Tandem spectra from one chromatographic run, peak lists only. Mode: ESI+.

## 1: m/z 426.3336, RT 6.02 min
81.0721 10
95.0883 11
105.0729 8
107.0885 8
119.0890 11
121.1050 8
133.1051 7
145.1053 9
147.1214 8
159.1210 7
165.0960 8
213.1691 8
355.2728 100
373.2836 59

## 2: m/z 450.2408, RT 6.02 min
67.0562 10
69.0718 9
81.0721 7
83.0873 5
93.0731 6
95.0879 6
113.9713 6
148.0434 22
161.1006 6
192.0710 100
203.1125 63
258.1194 35
382.1771 15

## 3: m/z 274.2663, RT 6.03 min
57.0717 54
58.0669 5
62.0619 4
70.0671 81
71.0875 19
85.1035 5
88.0782 100
102.0942 30
106.0892 54
229.2052 5
230.2541 6
256.2705 41

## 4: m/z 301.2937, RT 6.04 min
55.0560 2
57.0717 10
58.0670 3
71.0875 6
81.0721 2
85.1035 3
95.0882 6
97.1042 2
107.0522 4
109.1042 4
149.8374 2
183.1785 4
240.2388 100
301.2937 19

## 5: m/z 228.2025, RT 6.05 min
55.0560 35
67.0562 51
69.0718 25
81.0721 48
83.0878 39
93.0725 11
95.0882 100
97.1039 21
109.1043 55
119.0889 11
133.1049 16
175.1530 49
193.1641 24
228.2021 15

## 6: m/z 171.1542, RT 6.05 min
55.0561 24
72.0464 100
83.0878 33
89.0734 90
100.1149 7
111.0835 4
171.1539 92

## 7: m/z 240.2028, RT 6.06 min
55.0561 19
57.0354 12
67.0562 41
69.0719 15
79.0563 20
81.0721 56
93.0725 22
95.0882 100
107.0884 14
109.1042 26
121.1047 33
187.1535 18
223.1752 31
240.2029 19

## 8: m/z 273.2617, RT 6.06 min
55.0561 10
67.0562 8
81.0722 15
83.0878 16
88.0778 8
95.0881 32
97.0673 7
109.1043 16
151.1527 8
175.1524 23
193.1640 20
211.1747 13
228.2021 100
229.1878 8

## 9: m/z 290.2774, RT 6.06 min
56.0513 9
57.0717 6
58.0670 6
60.0462 1
71.0876 4
74.0621 10
86.0623 2
88.0781 30
118.0897 6
122.0846 6
242.2544 34
272.2655 2
273.1405 1
290.2768 100

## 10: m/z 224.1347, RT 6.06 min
58.0670 16
60.0827 9
79.0564 25
91.0567 19
93.0725 69
95.0518 5
113.9670 9
119.0523 8
121.0683 24
141.9625 5
155.9789 4
159.9736 5
165.0592 32
224.1343 100

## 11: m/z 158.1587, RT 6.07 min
53.0040 1
55.9362 2
56.0514 2
57.0717 21
69.0719 1
77.0433 1
86.0989 2
102.0943 47
112.1153 4
116.1105 1
128.9543 2
135.9491 1
146.9653 1
158.1585 100

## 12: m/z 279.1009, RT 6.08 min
57.0716 2
91.0570 3
92.0521 5
95.0875 2
108.0474 7
124.0906 8
149.0276 37
156.0158 5
173.0564 7
201.0521 28
204.0494 10
219.0628 38
279.1006 100

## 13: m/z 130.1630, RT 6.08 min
57.0718 8
74.0258 7
74.0986 12
78.0008 4
84.0830 4
85.0669 2
87.0065 15
88.1146 49
94.0840 2
96.0123 1
103.0407 2
113.9670 3
127.1678 1
130.1628 100

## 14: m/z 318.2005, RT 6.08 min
55.0559 10
57.0717 21
69.0718 12
70.0672 32
88.0782 45
95.0518 8
95.0879 11
97.0676 20
99.0465 10
102.0943 32
111.0836 8
113.0628 10
123.0835 14
256.2705 100

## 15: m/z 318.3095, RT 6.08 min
57.0717 9
59.0512 3
69.0719 5
70.0671 15
79.0565 4
88.0781 23
97.0675 7
99.0468 6
102.0944 12
111.0835 4
113.0628 8
123.0839 7
256.2705 45
318.3090 100

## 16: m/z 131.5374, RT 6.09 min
69.0719 5
76.8787 1
79.0011 5
79.9204 1
81.9528 1
86.0988 100
88.0067 61
88.1145 1
89.1181 2
97.0123 26
98.9116 1
115.9674 7
116.9752 3

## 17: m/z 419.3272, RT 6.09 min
57.0717 54
71.0876 100
85.1036 58
119.0521 7
149.0275 87
184.2342 6
229.9046 6
354.8353 7

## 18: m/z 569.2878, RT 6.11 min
67.0562 10
70.0308 8
79.0564 10
81.0722 9
88.0418 100
91.0568 16
93.0725 10
105.0728 10
117.0731 10
119.0891 8
131.0891 8
391.1855 6
480.2367 13
569.2871 23

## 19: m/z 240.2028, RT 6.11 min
55.0561 17
67.0562 44
69.0719 12
79.0564 22
81.0722 65
83.0878 13
93.0726 23
95.0882 100
107.0886 18
109.1043 22
121.1045 32
187.1534 17
223.1758 32
240.2017 19

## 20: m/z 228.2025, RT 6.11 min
55.0561 41
67.0562 59
81.0722 60
83.0879 35
95.0882 100
97.1039 22
109.1042 54
116.9549 20
118.9708 46
119.9787 62
163.9697 39
175.1533 54
193.1647 32
228.2023 21

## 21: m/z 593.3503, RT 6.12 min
120.0841 4
124.0793 21
136.0798 8
138.0951 6
164.0751 8
180.1069 100
283.1528 3
285.1673 10
303.1786 46
303.2123 3
343.1738 14
344.1813 24
468.2653 7
593.3487 15

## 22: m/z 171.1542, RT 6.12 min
55.0561 18
72.0464 100
83.0879 23
89.0734 87
93.0720 3
100.1147 6
111.0836 4
148.9814 4
171.1541 92

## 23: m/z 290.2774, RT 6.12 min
56.0513 10
57.0716 6
58.0671 6
60.0462 6
71.0875 4
74.0621 10
85.1035 2
86.0625 2
88.0781 31
118.0896 6
122.0844 6
242.2543 34
272.2655 2
290.2769 100

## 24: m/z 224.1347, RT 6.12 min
58.0670 13
60.0827 8
79.0565 21
91.0568 20
93.0725 64
95.0517 4
105.0477 4
113.9669 11
119.0524 5
121.0683 22
141.9627 6
159.9736 6
165.0592 41
224.1344 100

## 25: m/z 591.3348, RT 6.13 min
136.0795 17
164.0748 17
168.8010 3
180.1070 16
211.1293 8
222.0509 3
225.1437 6
269.1352 4
299.1494 4
343.1320 5
343.1745 100
466.2466 7
467.2522 5
591.3374 39

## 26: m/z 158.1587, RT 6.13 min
53.0040 1
55.9362 1
56.0513 1
57.0717 24
69.0721 1
74.0624 1
86.0987 1
102.0573 1
102.0942 50
112.1152 2
116.1102 1
158.1584 100

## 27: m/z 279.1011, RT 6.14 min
65.0405 3
91.0568 3
92.0520 6
105.0730 4
108.0474 10
124.0905 9
149.0277 42
156.0155 4
173.0562 5
201.0522 32
204.0504 9
219.0632 39
226.8149 2
279.1010 100

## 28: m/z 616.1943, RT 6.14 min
105.8977 5
107.0882 6
126.0257 18
227.1497 5
313.1611 7
462.2860 6
463.2844 8
464.2831 10
465.2832 10
497.1551 8
498.1647 24
557.1805 40
616.1942 100

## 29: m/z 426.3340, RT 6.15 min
93.0725 11
95.0882 13
105.0728 18
107.0886 17
119.0890 18
133.1051 12
145.1049 15
147.1209 18
159.1211 12
161.1372 12
213.1702 13
229.1865 16
355.2725 58
373.2838 100

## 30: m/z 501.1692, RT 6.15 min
107.0522 100
109.0314 11
126.0255 6
151.0435 11
165.0234 13
177.0230 19
195.0347 21
255.0728 7
259.0672 6
271.0677 6
313.0789 17
395.1234 26
407.1238 35
464.2947 6

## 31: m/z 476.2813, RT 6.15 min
81.0723 12
93.0727 10
95.0881 12
105.0728 8
107.0885 11
119.0888 16
121.1045 12
135.1204 9
187.1523 7
283.2495 13
307.2487 12
325.2619 32
343.2726 100
361.2828 14

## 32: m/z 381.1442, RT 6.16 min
79.0564 2
95.0517 2
107.0522 100
121.0317 2
139.0429 17
163.0435 16
165.0226 2
169.0542 5
181.0546 29
193.0556 4
269.0895 1
275.0995 11
287.0993 32
287.1314 2

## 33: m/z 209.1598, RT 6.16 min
57.0718 19
88.0851 2
113.9109 2
153.0953 10
209.1595 100

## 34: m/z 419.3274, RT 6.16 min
51.9400 4
57.0717 47
71.0876 100
85.0990 9
85.1036 57
127.1518 7
149.0278 89
295.9839 5
326.3115 6

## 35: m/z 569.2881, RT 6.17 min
67.0563 10
70.0308 7
79.0565 11
81.0722 7
88.0418 100
91.0569 16
93.0726 9
105.0730 12
117.0731 9
119.0890 7
120.0150 7
131.0896 9
480.2374 15
569.2874 21

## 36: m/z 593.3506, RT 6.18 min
96.0834 2
120.0843 5
124.0793 21
136.0797 4
138.0952 6
162.0956 2
164.0751 5
180.1070 100
285.1676 3
303.1788 46
343.1747 7
344.1817 8
468.2620 7
593.3506 4

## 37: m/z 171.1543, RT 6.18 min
54.9401 2
55.0560 19
66.9811 3
72.0464 100
83.0879 27
89.0735 81
89.9094 3
92.9449 3
100.1148 8
111.0836 5
130.0911 4
148.9815 6
160.1972 4
171.1541 96

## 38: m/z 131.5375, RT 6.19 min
57.9367 1
69.0719 4
72.0829 1
79.0011 4
86.0988 100
88.0067 68
88.0782 1
97.0123 32
115.9673 12
116.9749 4

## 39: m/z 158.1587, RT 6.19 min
55.9362 2
56.0514 3
57.0717 19
70.0669 1
90.9495 1
102.0572 1
102.0943 46
107.8902 1
112.1152 5
116.1099 1
128.9545 1
135.9492 2
158.1585 100

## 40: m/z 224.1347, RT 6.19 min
58.0670 16
60.0827 8
79.0565 19
91.0567 20
93.0726 73
95.0519 4
105.0479 4
113.9669 11
119.0524 8
121.0684 25
141.9623 6
159.9740 5
165.0594 38
224.1344 100

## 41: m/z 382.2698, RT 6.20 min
107.0522 100
108.0556 46
139.0430 16
163.0435 14
164.0471 11
165.0960 32
181.0543 41
182.0580 18
203.1119 15
276.1025 12
287.0998 22
288.1026 54
301.1883 14
319.1992 35

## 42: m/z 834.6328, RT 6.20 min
105.0729 6
107.0883 7
119.0888 7
133.1052 6
145.1053 9
159.1216 7
199.1541 6
213.1691 7
245.1604 7
337.2625 6
355.2728 100
373.2837 71
391.2941 6
426.3329 28

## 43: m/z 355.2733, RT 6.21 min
81.0720 8
93.0726 8
95.0884 6
105.0729 11
107.0884 12
119.0890 11
133.1046 6
145.1053 8
147.1210 9
157.1059 5
159.1213 9
213.1694 9
245.1600 6
355.2729 100

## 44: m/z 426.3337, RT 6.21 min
81.0723 7
95.0883 8
105.0727 8
107.0887 8
119.0888 7
133.1049 6
145.1054 11
147.1212 7
159.1212 9
199.1536 8
213.1695 8
245.1604 6
355.2728 100
373.2837 56

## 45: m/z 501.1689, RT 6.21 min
95.0517 5
107.0522 100
109.0316 9
123.0474 6
151.0435 12
165.0227 14
177.0231 25
195.0346 21
255.0719 6
271.0683 8
301.0794 7
313.0796 11
395.1229 23
407.1243 25

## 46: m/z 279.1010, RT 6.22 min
91.0569 4
92.0518 7
108.0477 10
117.0735 2
124.0903 9
129.1311 2
149.0278 46
156.0155 5
173.0565 4
201.0520 29
204.0494 11
219.0630 36
233.1399 3
279.1009 100

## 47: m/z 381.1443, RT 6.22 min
79.0564 3
107.0522 100
121.0315 1
135.0477 2
139.0430 18
163.0437 19
165.0224 2
169.0542 4
181.0547 33
193.0552 4
233.0868 2
269.0893 1
275.0989 12
287.0994 39

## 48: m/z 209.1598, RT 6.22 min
55.0559 2
56.9565 2
57.0718 19
68.9990 3
69.0720 2
83.0516 2
121.1038 2
123.0850 2
125.1000 4
149.0644 2
153.0956 11
167.1114 2
184.2176 2
209.1595 100

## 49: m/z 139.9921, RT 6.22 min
57.9367 24
58.0670 14
65.9150 4
70.0671 7
83.0628 6
116.9753 100

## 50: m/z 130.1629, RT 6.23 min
53.0177 1
57.0175 1
57.0718 8
57.0742 1
74.0259 8
74.0985 11
78.0010 7
84.0833 4
87.0066 33
88.1146 48
94.9148 1
96.0119 2
113.9668 4
130.1628 100

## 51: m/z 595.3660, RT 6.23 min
83.0879 2
96.0834 1
120.0846 3
121.0925 2
124.0794 11
138.0954 6
180.1072 100
181.1105 5
303.1792 29
304.1826 3
305.1949 5
345.1885 2
470.2796 3
595.3639 1

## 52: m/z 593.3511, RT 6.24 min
96.0835 2
120.0843 4
121.0921 2
124.0794 20
136.0799 5
138.0952 6
164.0754 6
180.1071 100
285.1683 4
303.1790 58
343.1751 7
344.1814 10
468.2612 7
593.3487 7

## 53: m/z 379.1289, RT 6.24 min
79.0564 3
107.0523 25
121.0684 2
123.0109 3
137.0269 2
141.0224 4
147.0484 8
153.0225 13
165.0231 100
183.0340 30
191.0394 3
273.0835 29
285.0837 56
285.1159 3

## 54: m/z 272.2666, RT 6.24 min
55.0561 11
56.0513 14
57.0719 7
67.0563 9
69.0719 10
79.0564 5
81.0722 7
82.0674 4
83.0879 7
93.0726 5
95.0883 9
224.2435 12
236.2437 8
254.2549 100

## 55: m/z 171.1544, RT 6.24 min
55.0561 24
72.0465 100
73.8917 3
83.0879 24
89.0735 94
93.0728 3
100.1148 6
111.0840 4
148.9807 4
171.1541 96

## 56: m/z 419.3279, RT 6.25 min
57.0717 54
69.0719 6
71.0876 100
85.1036 60
116.1365 6
149.0275 87
227.2607 6
260.8837 6
313.3773 6

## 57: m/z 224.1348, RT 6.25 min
58.0670 13
60.0827 8
79.0565 27
91.0568 17
93.0726 68
95.0516 4
113.9669 11
119.0526 9
121.0683 22
141.9626 7
155.9793 4
159.9737 8
165.0594 38
224.1345 100

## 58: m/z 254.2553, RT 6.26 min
55.0559 13
56.0513 15
57.0718 11
67.0562 13
69.0719 8
79.0566 6
81.0724 9
82.0673 6
83.0882 10
85.0242 5
95.0880 7
224.2414 8
236.2449 5
254.2546 100

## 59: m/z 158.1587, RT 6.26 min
55.9362 6
56.0513 6
57.0718 17
69.0720 5
86.0988 3
95.0882 4
102.0579 4
102.0943 46
106.8468 2
112.1153 14
117.9626 2
128.9544 5
150.8412 2
158.1585 100

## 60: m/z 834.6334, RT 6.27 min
81.0720 7
95.0881 8
105.0728 6
119.0889 9
133.1049 6
145.1052 10
147.1213 7
159.1214 9
213.1696 8
227.1845 6
245.1603 6
355.2732 100
373.2844 69
426.3342 25

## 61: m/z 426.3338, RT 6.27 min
81.0721 6
95.0883 7
105.0730 8
107.0886 9
119.0889 7
133.1051 6
145.1055 10
147.1214 7
159.1214 11
199.1538 7
213.1698 9
337.2610 5
355.2729 100
373.2838 50

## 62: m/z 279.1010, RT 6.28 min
81.0721 3
91.0566 4
92.0521 7
108.0473 7
117.0742 2
121.0322 2
124.0903 8
149.0276 41
156.0159 5
173.0563 5
201.0521 27
204.0492 11
219.0631 25
279.1009 100

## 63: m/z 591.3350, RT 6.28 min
136.0798 12
157.0344 4
164.0753 16
177.1032 4
211.1293 8
222.8798 4
343.1749 100
376.0095 4
466.2459 8
591.3350 47

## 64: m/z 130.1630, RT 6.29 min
57.0718 9
65.0055 1
74.0257 6
74.0985 8
78.0009 5
84.0832 3
85.0677 2
86.0088 1
86.0989 2
87.0066 21
88.1146 44
113.9673 3
130.1628 100

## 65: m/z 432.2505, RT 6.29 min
57.0354 2
69.0354 8
81.0359 2
83.0513 3
85.0310 3
93.0724 11
105.0729 100
119.0525 3
121.0683 27
129.0578 3
147.0692 3
267.1291 4
328.1046 2
387.1899 8

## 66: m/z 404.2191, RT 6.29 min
57.0354 3
69.0355 13
83.0514 4
91.0568 3
93.0726 17
99.0469 2
105.0729 100
111.0475 3
119.0526 3
121.0683 41
129.0580 4
147.0692 3
267.1307 6
387.1914 4

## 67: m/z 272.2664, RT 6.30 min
55.0561 12
56.0513 14
57.0718 7
67.0562 10
69.0719 9
79.0564 5
81.0721 8
82.0674 4
83.0879 8
93.0724 5
95.0882 7
224.2433 12
236.2438 7
254.2548 100

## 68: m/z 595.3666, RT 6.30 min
51.0695 2
55.0559 2
120.0845 4
124.0793 11
125.9552 2
138.0954 7
180.1071 100
293.9803 2
303.1790 30
305.1926 4
345.1898 6
396.4070 3
484.3425 3
528.8613 3

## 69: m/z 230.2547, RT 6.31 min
57.0718 39
58.0670 70
62.0619 7
69.0718 2
71.0876 3
120.9681 2
141.0948 3
141.8160 2
147.9562 2
165.9676 4
211.2607 2
212.2441 4
213.1544 10
230.2542 100

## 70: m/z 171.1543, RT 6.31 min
52.0022 3
55.0561 21
72.0465 99
83.0879 28
89.0735 93
91.0439 3
100.1150 4
111.0833 5
114.9559 4
141.8178 3
171.1542 100

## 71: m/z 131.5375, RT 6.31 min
69.0719 8
69.9955 1
72.0826 2
79.0011 4
86.0989 100
88.0068 71
97.0124 32
106.0179 1
110.0500 1
115.9675 9
116.9753 2

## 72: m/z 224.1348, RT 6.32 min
58.0670 14
60.0826 5
79.0565 20
91.0569 17
93.0726 63
95.0517 4
113.9670 11
119.0526 8
121.0684 25
141.9625 5
159.9739 6
165.0594 30
200.9784 5
224.1344 100

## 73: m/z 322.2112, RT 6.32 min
61.0057 5
128.1609 5
135.0844 9
139.0482 5
151.0797 37
163.0805 7
173.1012 6
191.1122 100
301.9747 5
305.1824 24

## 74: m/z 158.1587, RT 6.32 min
55.9363 10
56.0512 11
57.0718 23
63.0097 4
69.0720 5
74.9641 4
86.0990 8
102.0943 52
112.1154 25
128.9544 7
158.1585 100

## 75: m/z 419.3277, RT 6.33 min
57.0717 66
71.0876 96
85.1036 42
127.1516 8
149.0275 100
385.0633 8
409.3732 7

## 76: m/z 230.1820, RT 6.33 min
57.0717 100
58.0669 22
81.0721 5
99.0833 12
100.9593 4
109.0681 4
120.9687 8
121.9764 11
141.0954 21
182.1293 4
195.1436 9
213.1546 31

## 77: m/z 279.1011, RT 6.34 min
57.0717 3
81.0722 3
91.0570 6
92.0522 7
105.0728 3
108.0475 5
124.0904 7
149.0278 39
156.0161 4
173.0558 4
201.0524 31
204.0493 9
219.0632 37
279.1010 100

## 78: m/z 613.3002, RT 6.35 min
126.0256 70
145.1053 12
157.1059 14
159.1213 16
199.1537 13
208.0701 15
209.1385 24
227.1493 19
319.2509 20
337.2614 35
462.2801 100
480.2912 63
498.3021 46
516.3130 19

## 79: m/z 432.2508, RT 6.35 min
57.0354 2
69.0355 7
81.0358 2
83.0516 2
85.0307 2
93.0725 10
105.0729 100
111.0474 2
119.0525 3
121.0683 26
129.0580 3
147.0694 5
267.1299 4
387.1901 5

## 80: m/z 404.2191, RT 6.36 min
57.0353 3
69.0355 13
81.0358 3
83.0515 4
85.0309 4
91.0568 2
93.0725 19
105.0729 100
111.0473 4
121.0682 40
129.0583 4
147.0693 5
267.1303 4
387.1906 3

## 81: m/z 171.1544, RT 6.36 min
55.0560 25
56.9726 2
67.0346 3
72.0464 100
83.0879 29
89.0734 95
98.0950 3
100.1148 4
107.9538 3
111.0836 4
171.1540 88

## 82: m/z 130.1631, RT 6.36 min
57.0718 9
74.0257 6
74.0985 11
78.0010 6
84.0468 1
84.0830 3
85.0674 2
86.0089 2
87.0065 24
88.1146 49
113.9667 4
130.1628 100

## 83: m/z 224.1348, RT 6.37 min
58.0670 12
60.0827 9
79.0564 23
91.0568 21
93.0725 75
113.9671 15
119.0527 9
121.0683 23
141.9629 7
155.9791 5
159.9735 8
165.0593 39
200.9785 6
224.1344 100

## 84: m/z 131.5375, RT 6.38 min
69.0719 6
72.0828 2
77.0763 1
79.0012 5
86.0988 100
88.0067 84
88.1143 1
97.0123 36
106.0174 2
109.9502 1
111.0236 2
115.9673 13
116.9750 3

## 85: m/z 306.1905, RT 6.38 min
95.0880 6
122.0761 5
123.0840 10
126.1076 8
150.0715 14
151.0796 100
162.0724 10
178.0678 3
191.1120 14
192.1156 5
255.1449 4
270.1686 8
288.1792 8
306.1907 48

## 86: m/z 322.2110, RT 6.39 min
79.0510 4
81.0090 4
123.0828 4
135.0844 8
151.0795 40
161.8296 4
163.0798 7
163.1166 6
173.1002 7
191.1120 100
248.8099 4
305.1832 27

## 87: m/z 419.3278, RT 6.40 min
57.0718 58
71.0877 100
85.1036 52
115.8873 5
120.9933 7
127.1517 7
149.0278 88
263.3248 5
278.2669 5

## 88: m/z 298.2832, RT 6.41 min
55.0560 15
56.0513 18
67.0563 14
69.0719 8
79.0566 7
81.0722 13
82.0675 6
83.0880 6
93.0726 6
95.0885 8
107.0887 3
109.1045 6
250.2598 8
280.2715 100

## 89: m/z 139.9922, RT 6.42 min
57.9366 28
58.0671 24
79.9297 5
88.8675 5
114.9724 5
116.9753 100
139.9919 7

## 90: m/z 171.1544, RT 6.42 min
54.9297 3
55.0561 25
57.9419 3
69.0717 4
72.0465 97
83.0879 33
89.0735 86
89.9423 4
96.9986 3
142.1516 4
171.1541 100

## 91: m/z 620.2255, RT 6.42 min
74.9736 3
101.0549 4
119.0038 3
204.7661 4
438.8489 5
487.1711 10
488.2867 4
501.1846 4
502.1937 14
561.2100 33
611.6171 4
620.2244 100

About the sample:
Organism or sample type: Mus musculus
Instrument: Q Exactive
Project: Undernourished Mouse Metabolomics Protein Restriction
